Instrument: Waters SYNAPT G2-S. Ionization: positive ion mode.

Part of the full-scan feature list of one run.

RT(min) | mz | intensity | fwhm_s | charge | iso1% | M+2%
3.02 | 284.241 | 2.6e2 | 4 | - | - | -
3.02 | 293.111 | 3.0e2 | 2 | - | - | -
3.02 | 156.045 | 2.8e2 | 1 | - | - | -
3.02 | 136.932 | 2.9e2 | 4 | - | - | -
3.02 | 171.150 | 4.8e2 | 1 | - | - | -
3.03 | 246.866 | 2.9e2 | 2 | - | - | -
3.03 | 137.965 | 2.3e2 | 3 | - | - | -
3.04 | 122.061 | 2.3e2 | 2 | - | - | -
3.04 | 214.921 | 3.1e2 | 3 | - | - | -
3.05 | 149.025 | 2.6e2 | 1 | - | - | -
3.06 | 173.081 | 3.0e2 | 2 | - | - | -
3.06 | 156.045 | 2.3e2 | 3 | - | - | -
3.07 | 156.042 | 3.0e2 | 2 | - | - | -
3.08 | 183.116 | 3.7e2 | 1 | - | - | -
3.08 | 102.013 | 2.5e2 | 2 | - | - | -
3.08 | 284.299 | 2.7e2 | 3 | - | - | -
3.09 | 214.921 | 3.5e2 | 1 | - | - | -
3.10 | 173.081 | 2.8e2 | 2 | - | - | -
3.11 | 156.043 | 2.9e2 | 1 | - | - | -
3.11 | 136.922 | 2.3e2 | 3 | - | - | -
3.14 | 104.010 | 3.3e2 | 2 | - | - | -
3.14 | 105.033 | 2.5e2 | 2 | - | - | -
3.14 | 197.130 | 2.3e2 | 3 | - | - | -
3.15 | 184.995 | 2.8e2 | 1 | - | - | -
3.15 | 170.979 | 2.7e2 | 2 | - | - | -
3.16 | 301.083 | 3.8e2 | 1 | - | - | -
3.16 | 293.115 | 3.0e2 | 2 | - | - | -
3.16 | 429.252 | 2.3e2 | 1 | - | - | -
3.17 | 136.932 | 3.4e2 | 1 | - | - | -
3.17 | 193.932 | 2.6e2 | 2 | - | - | -
3.17 | 200.148 | 2.4e2 | 4 | - | - | -
3.19 | 134.943 | 2.6e2 | 2 | - | - | -
3.21 | 96.962 | 3.6e2 | 4 | - | - | -
3.21 | 137.966 | 3.1e2 | 3 | - | - | -
3.21 | 230.895 | 2.8e2 | 3 | - | - | -
3.21 | 284.241 | 2.7e2 | 4 | - | - | -
3.22 | 171.151 | 3.2e2 | 7 | - | - | -
3.23 | 140.968 | 2.6e2 | 1 | - | - | -
3.23 | 139.989 | 2.3e2 | 5 | - | - | -
3.24 | 413.274 | 2.6e2 | 4 | - | - | -
3.24 | 179.066 | 2.4e2 | 4 | - | - | -
3.24 | 281.102 | 2.9e2 | 1 | - | - | -
3.24 | 200.148 | 2.9e2 | 1 | - | - | -
3.24 | 104.009 | 2.7e2 | 4 | - | - | -
3.26 | 301.084 | 3.5e2 | 3 | - | - | -
3.26 | 230.892 | 3.3e2 | 3 | - | - | -
3.26 | 194.119 | 3.0e2 | 3 | - | - | -
3.27 | 193.933 | 2.9e2 | 3 | - | - | -
3.30 | 170.979 | 2.5e2 | 4 | - | - | -
3.31 | 193.932 | 2.6e2 | 3 | - | - | -
3.31 | 191.943 | 3.3e2 | 4 | - | - | -
3.33 | 84.960 | 6.1e2 | 1 | - | - | -
3.33 | 96.961 | 4.7e2 | 3 | - | - | -
3.33 | 111.969 | 2.3e2 | 1 | - | - | -
3.33 | 141.961 | 3.3e2 | 3 | - | - | -
3.34 | 219.058 | 3.9e2 | 1 | - | - | -
3.34 | 197.132 | 3.1e2 | 1 | - | - | -
3.34 | 317.053 | 2.4e2 | 1 | - | - | -
3.34 | 134.943 | 2.6e2 | 1 | - | - | -
3.34 | 192.162 | 3.4e2 | 1 | - | - | -
3.35 | 183.116 | 3.6e2 | 1 | - | - | -
3.35 | 177.129 | 3.1e2 | 1 | - | - | -
3.35 | 193.933 | 2.5e2 | 2 | - | - | -
3.36 | 156.044 | 2.6e2 | 4 | - | - | -
3.36 | 136.922 | 2.8e2 | 1 | - | - | -
3.39 | 171.152 | 4.8e2 | 1 | - | - | -
3.40 | 192.160 | 2.8e2 | 2 | - | - | -
3.42 | 170.979 | 3.4e2 | 2 | - | - | -
3.43 | 193.932 | 2.4e2 | 6 | - | - | -
3.44 | 214.922 | 3.2e2 | 5 | - | - | -
3.44 | 214.920 | 3.8e2 | 3 | - | - | -
3.44 | 194.120 | 3.5e2 | 10 | - | - | -
3.45 | 293.112 | 2.6e2 | 2 | - | - | -
3.47 | 98.962 | 3.8e2 | 4 | - | - | -
3.47 | 104.009 | 2.9e2 | 4 | - | - | -
3.48 | 136.932 | 2.3e2 | 4 | - | - | -
3.50 | 230.893 | 3.3e2 | 3 | - | - | -
3.50 | 135.082 | 2.7e2 | 3 | - | - | -
3.51 | 191.145 | 4.2e2 | 4 | - | - | -
3.51 | 166.961 | 2.4e2 | 2 | - | - | -
3.52 | 84.960 | 4.7e2 | 1 | - | - | -
3.53 | 200.147 | 2.6e2 | 4 | - | - | -
3.54 | 134.944 | 2.5e2 | 4 | - | - | -
3.54 | 183.114 | 2.7e2 | 1 | - | - | -
3.55 | 284.298 | 2.3e2 | 1 | - | - | -
3.56 | 214.919 | 2.8e2 | 7 | - | - | -
3.56 | 191.942 | 3.0e2 | 3 | - | - | -
3.57 | 230.894 | 3.5e2 | 3 | - | - | -
3.57 | 134.944 | 3.1e2 | 1 | - | - | -
3.57 | 151.924 | 2.4e2 | 1 | - | - | -
3.58 | 96.961 | 2.9e2 | 2 | - | - | -
3.58 | 293.114 | 3.0e2 | 1 | - | - | -
3.60 | 149.025 | 3.5e2 | 1 | - | - | -
3.60 | 230.891 | 3.4e2 | 4 | - | - | -
3.62 | 301.083 | 2.7e2 | 3 | - | - | -
3.62 | 191.944 | 3.9e2 | 4 | - | - | -
3.63 | 230.894 | 2.9e2 | 3 | - | - | -
3.65 | 171.153 | 2.8e2 | 1 | - | - | -
3.65 | 192.160 | 2.4e2 | 3 | - | - | -
3.66 | 84.961 | 2.9e2 | 3 | - | - | -
3.66 | 149.025 | 2.4e2 | 1 | - | - | -
3.66 | 191.942 | 3.5e2 | 1 | - | - | -
3.67 | 173.080 | 3.5e2 | 2 | - | - | -
3.68 | 293.113 | 3.0e2 | 2 | - | - | -
3.69 | 191.944 | 3.5e2 | 3 | - | - | -
3.69 | 194.120 | 4.8e2 | 2 | - | - | -
3.69 | 193.933 | 2.7e2 | 2 | - | - | -
3.70 | 284.241 | 2.7e2 | 1 | - | - | -
3.71 | 293.114 | 2.8e2 | 4 | - | - | -
3.73 | 171.151 | 3.7e2 | 7 | - | - | -
3.73 | 214.920 | 3.3e2 | 6 | - | - | -
3.75 | 281.104 | 2.4e2 | 4 | - | - | -
3.76 | 301.084 | 3.1e2 | 3 | - | - | -
3.76 | 84.960 | 4.1e2 | 6 | - | - | -
3.79 | 191.145 | 5.0e2 | 4 | - | - | -
3.80 | 177.129 | 2.4e2 | 3 | - | - | -
3.81 | 317.054 | 2.9e2 | 3 | - | - | -
3.82 | 197.132 | 2.4e2 | 2 | - | - | -
3.82 | 191.941 | 3.1e2 | 2 | - | - | -
3.82 | 84.960 | 3.7e2 | 2 | - | - | -
3.83 | 214.920 | 3.9e2 | 11 | - | - | -
3.83 | 156.044 | 3.5e2 | 1 | - | - | -
3.84 | 96.961 | 3.8e2 | 12 | - | - | -
3.84 | 200.148 | 2.4e2 | 1 | - | - | -
3.85 | 193.932 | 2.5e2 | 4 | - | - | -
3.85 | 214.922 | 2.8e2 | 1 | - | - | -
3.85 | 183.114 | 2.8e2 | 3 | - | - | -
3.86 | 295.094 | 2.6e2 | 1 | - | - | -
3.87 | 84.960 | 4.2e2 | 3 | - | - | -
3.87 | 136.932 | 2.5e2 | 3 | - | - | -
3.88 | 137.967 | 3.0e2 | 2 | - | - | -
3.89 | 98.961 | 2.6e2 | 1 | - | - | -
3.90 | 171.152 | 3.5e2 | 2 | - | - | -
3.91 | 293.114 | 2.8e2 | 1 | - | - | -
3.92 | 183.115 | 3.0e2 | 2 | - | - | -
3.92 | 284.299 | 2.7e2 | 1 | - | - | -
3.93 | 301.076 | 4.2e2 | 2 | - | - | -
3.93 | 156.044 | 2.6e2 | 3 | - | - | -
3.94 | 194.120 | 4.1e2 | 11 | - | - | -
3.94 | 136.933 | 2.7e2 | 2 | - | - | -
3.95 | 191.943 | 2.8e2 | 4 | - | - | -
3.96 | 139.989 | 2.3e2 | 1 | - | - | -
3.96 | 173.081 | 3.4e2 | 1 | - | - | -
3.98 | 284.241 | 2.8e2 | 3 | - | - | -
4.01 | 156.044 | 2.9e2 | 8 | - | - | -
4.01 | 193.931 | 3.5e2 | 2 | - | - | -
4.02 | 156.892 | 2.5e2 | 2 | - | - | -
4.02 | 161.014 | 2.3e2 | 4 | - | - | -
4.03 | 192.162 | 3.4e2 | 3 | - | - | -
4.05 | 98.962 | 3.4e2 | 1 | - | - | -
4.05 | 230.894 | 3.5e2 | 3 | - | - | -
4.05 | 170.979 | 2.7e2 | 3 | - | - | -
4.08 | 293.114 | 2.5e2 | 5 | - | - | -
4.08 | 137.989 | 2.4e2 | 4 | - | - | -
4.11 | 149.024 | 2.5e2 | 4 | - | - | -
4.11 | 96.961 | 5.1e2 | 4 | - | - | -
4.11 | 118.087 | 2.3e2 | 1 | - | - | -
4.12 | 193.933 | 2.5e2 | 3 | - | - | -
4.12 | 171.151 | 3.5e2 | 2 | - | - | -
4.12 | 140.968 | 2.9e2 | 1 | - | - | -
4.12 | 141.960 | 5.8e2 | 2 | - | - | -
4.12 | 163.042 | 2.3e2 | 1 | - | - | -
4.13 | 200.146 | 2.6e2 | 1 | - | - | -
4.15 | 301.080 | 4.9e2 | 12 | - | - | -
4.15 | 171.153 | 2.8e2 | 2 | - | - | -
4.15 | 219.060 | 2.5e2 | 5 | - | - | -
4.15 | 217.109 | 3.1e2 | 1 | - | - | -
4.17 | 136.932 | 2.8e2 | 1 | - | - | -
4.17 | 195.915 | 2.5e2 | 1 | - | - | -
4.17 | 183.115 | 2.4e2 | 2 | - | - | -
4.18 | 284.240 | 2.4e2 | 3 | - | - | -
4.19 | 191.944 | 3.4e2 | 3 | - | - | -
4.19 | 217.107 | 2.6e2 | 3 | - | - | -
4.20 | 134.945 | 2.4e2 | 4 | - | - | -
4.23 | 191.145 | 5.3e2 | 2 | - | - | -
4.23 | 84.960 | 5.1e2 | 1 | - | - | -
4.23 | 191.942 | 2.7e2 | 3 | - | - | -
4.23 | 137.988 | 2.6e2 | 2 | - | - | -
4.23 | 166.960 | 2.5e2 | 2 | - | - | -
4.24 | 136.932 | 2.7e2 | 4 | - | - | -
4.26 | 194.120 | 4.8e2 | 2 | - | - | -
4.26 | 192.162 | 3.0e2 | 5 | - | - | -
4.27 | 141.960 | 5.0e2 | 7 | - | - | -
4.27 | 183.116 | 3.0e2 | 2 | - | - | -
4.27 | 96.963 | 5.7e2 | 1 | - | - | -
4.27 | 127.981 | 2.4e2 | 2 | - | - | -
4.28 | 84.960 | 4.9e2 | 3 | - | - | -
4.29 | 191.943 | 3.1e2 | 5 | - | - | -
4.31 | 295.095 | 2.4e2 | 1 | - | - | -
4.32 | 134.943 | 2.4e2 | 1 | - | - | -
4.33 | 194.122 | 4.9e2 | 3 | 1 | 21 | -
4.33 | 293.112 | 2.6e2 | 4 | - | - | -
4.34 | 183.114 | 2.4e2 | 3 | - | - | -
4.37 | 191.145 | 6.2e2 | 3 | - | - | -
4.37 | 284.298 | 2.5e2 | 3 | - | - | -
4.37 | 149.025 | 3.0e2 | 1 | - | - | -
4.39 | 72.937 | 5.6e2 | 6 | - | - | -
4.40 | 156.044 | 3.4e2 | 2 | - | - | -
4.40 | 151.925 | 2.4e2 | 2 | - | - | -
4.41 | 171.151 | 3.3e2 | 4 | - | - | -
